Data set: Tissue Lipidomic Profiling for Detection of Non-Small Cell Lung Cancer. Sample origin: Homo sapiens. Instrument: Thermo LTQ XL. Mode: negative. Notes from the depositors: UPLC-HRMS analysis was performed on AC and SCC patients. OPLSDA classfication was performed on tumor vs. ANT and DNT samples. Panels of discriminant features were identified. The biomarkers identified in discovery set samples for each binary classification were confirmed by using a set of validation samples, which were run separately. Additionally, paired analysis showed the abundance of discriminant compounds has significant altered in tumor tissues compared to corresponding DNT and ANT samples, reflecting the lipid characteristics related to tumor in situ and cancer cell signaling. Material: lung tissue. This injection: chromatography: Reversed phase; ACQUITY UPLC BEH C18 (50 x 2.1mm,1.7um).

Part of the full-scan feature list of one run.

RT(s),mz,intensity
455,882.6149,8.2e4
455,455.1022,7.8e4
455,147.0300,7.8e4
455,200.0459,6.3e4
455,139.0137,6.0e4
456,290.0688,2.3e5
456,790.5010,2.2e5
456,370.1405,9.9e4
456,177.0296,8.0e4
458,1064.6296,3.2e5
458,371.1366,2.9e5
458,204.0297,8.0e4
458,260.9832,7.6e4
458,862.5951,6.3e4
459,161.0095,1.1e5
459,1090.6433,9.5e4
459,217.0154,8.3e4
459,208.0257,7.9e4
459,163.0027,7.5e4
459,134.0460,6.7e4
459,210.0413,6.1e4
460,736.5199,4.0e5
460,180.6297,1.8e5
460,791.5051,1.7e5
460,763.5974,1.5e5
460,139.0058,1.2e5
460,579.5105,9.6e4
460,108.0189,9.0e4
460,637.5166,8.6e4
460,109.9982,8.5e4
460,148.0140,8.3e4
461,163.0251,2.6e5
461,626.5369,2.3e5
461,303.2331,1.0e5
461,341.1257,9.5e4
461,205.0512,8.7e4
461,182.0461,7.8e4
461,144.0654,6.9e4
461,201.0410,6.1e4
462,726.5263,2.4e5
462,145.6285,1.8e5
462,171.0302,1.7e5
462,265.1478,9.1e4
462,145.8794,8.1e4
462,171.1017,7.1e4
462,184.0617,6.4e4
463,785.5137,9.7e4
463,144.0443,8.7e4
463,188.0457,7.1e4
463,226.0363,6.9e4
465,722.4474,3.9e5
465,722.4292,1.9e5
465,117.0191,1.2e5
465,115.0023,1.0e5
465,222.0413,1.0e5
466,748.4593,1.1e5
466,180.8805,9.7e4
467,768.5312,2.8e5
467,634.5230,1.7e5
467,779.5037,1.6e5
467,824.5844,1.6e5
468,141.0195,5.2e5
468,782.5728,4.1e5
468,822.5880,2.6e5
468,890.5761,1.9e5
468,219.0417,1.6e5
468,159.0301,1.2e5
468,255.2328,9.8e4
468,848.5530,9.7e4
468,207.0669,7.4e4
468,187.1334,6.2e4
469,752.5216,5.5e5
469,621.5215,4.9e5
469,719.5424,3.6e5
469,112.9821,2.9e5
469,930.6083,2.6e5
469,672.4976,2.2e5
469,207.0304,1.1e5
469,147.0289,8.7e4
470,778.4661,1.9e5
470,769.5355,1.5e5
470,836.5077,1.4e5
470,171.0661,9.3e4
471,823.5912,1.7e5
471,194.8925,1.1e5
473,575.4819,5.8e5
473,846.5482,5.4e5
473,911.5655,5.3e5
473,849.5495,5.0e5
473,625.5166,2.2e5
473,194.6416,2.0e5
473,931.6132,1.6e5
473,158.9744,1.2e5
473,117.0193,1.1e5
473,115.9193,1.0e5
473,162.9813,9.8e4
473,846.5990,9.2e4
473,662.5616,7.2e4
474,598.4973,2.7e5
474,755.5424,1.3e5
474,109.0393,1.0e5
474,145.0395,7.6e4
474,161.0094,6.7e4
475,899.5651,3.5e5
475,673.5019,1.2e5
475,743.5406,1.1e5
475,758.4986,9.3e4
475,193.8888,8.5e4
476,823.5492,3.3e5
476,812.4799,1.6e5
476,820.5859,1.5e5
476,720.5458,1.3e5
476,154.0399,1.1e5
477,871.5715,4.6e5
477,819.5188,2.9e5
477,745.5583,2.3e5
477,715.5746,2.1e5
477,874.6058,1.8e5
477,626.5196,1.1e5
477,593.4942,1.0e5
478,872.5677,5.4e5
478,609.5297,4.1e5
478,203.1377,9.2e4
478,897.5872,7.9e4
479,770.5350,6.0e5
479,900.5695,2.7e5
479,265.1480,1.7e5
479,201.1456,1.2e5
481,769.5032,2.1e5
482,758.5354,1.1e5
482,820.5528,8.4e4
483,744.5555,5.4e5
483,880.6077,4.4e5
483,824.5476,4.2e5
483,165.0190,1.2e5
483,205.0347,1.1e5
483,201.3965,6.9e4
484,728.5237,5.5e5
484,133.0129,4.0e5
484,701.5148,3.7e5
484,865.5792,2.5e5
484,848.6053,1.4e5
484,703.5486,1.3e5
484,882.6138,1.3e5
485,768.5479,3.1e5
485,822.5656,1.8e5
485,774.9442,1.2e5
485,804.4779,1.1e5
486,772.5518,1.9e5
486,875.5671,1.2e5
486,136.8618,7.9e4
486,101.5107,7.2e4
486,206.0463,5.9e4
488,796.5498,5.2e5
488,827.6285,3.7e5
488,702.5447,2.3e5
488,729.5281,2.1e5
488,752.5521,1.9e5
488,829.6361,7.7e4
488,311.1689,6.6e4
488,101.5091,6.2e4
489,188.0457,8.5e4
489,177.0296,8.4e4
490,922.5785,1.1e5
490,117.0191,8.9e4
491,906.6084,1.3e5
491,201.0410,7.9e4
492,649.5141,5.3e5
492,793.5577,3.8e5
492,828.6330,1.6e5
492,145.0506,1.2e5
492,195.0666,8.1e4
492,677.5493,6.6e4
492,186.1127,6.0e4
493,881.6131,2.5e5
493,873.6039,2.1e5
493,194.0464,1.5e5
493,816.5416,1.1e5
493,571.4976,6.7e4
493,532.9255,6.4e4
493,789.5878,5.8e4
493,227.0570,5.7e4
493,211.0617,5.6e4
494,581.5264,4.8e5
494,826.5990,1.2e5
494,598.5178,9.5e4
494,208.0258,7.7e4
494,125.8988,6.1e4
496,141.0194,4.5e5
496,812.5808,3.0e5
496,728.5597,1.2e5
496,174.0300,1.0e5
496,183.0666,8.8e4
496,211.0254,8.0e4
496,774.9447,7.6e4
496,720.5456,7.5e4
497,235.0625,2.1e5
497,117.0192,1.2e5
497,749.5754,5.7e4
498,147.0292,9.9e4
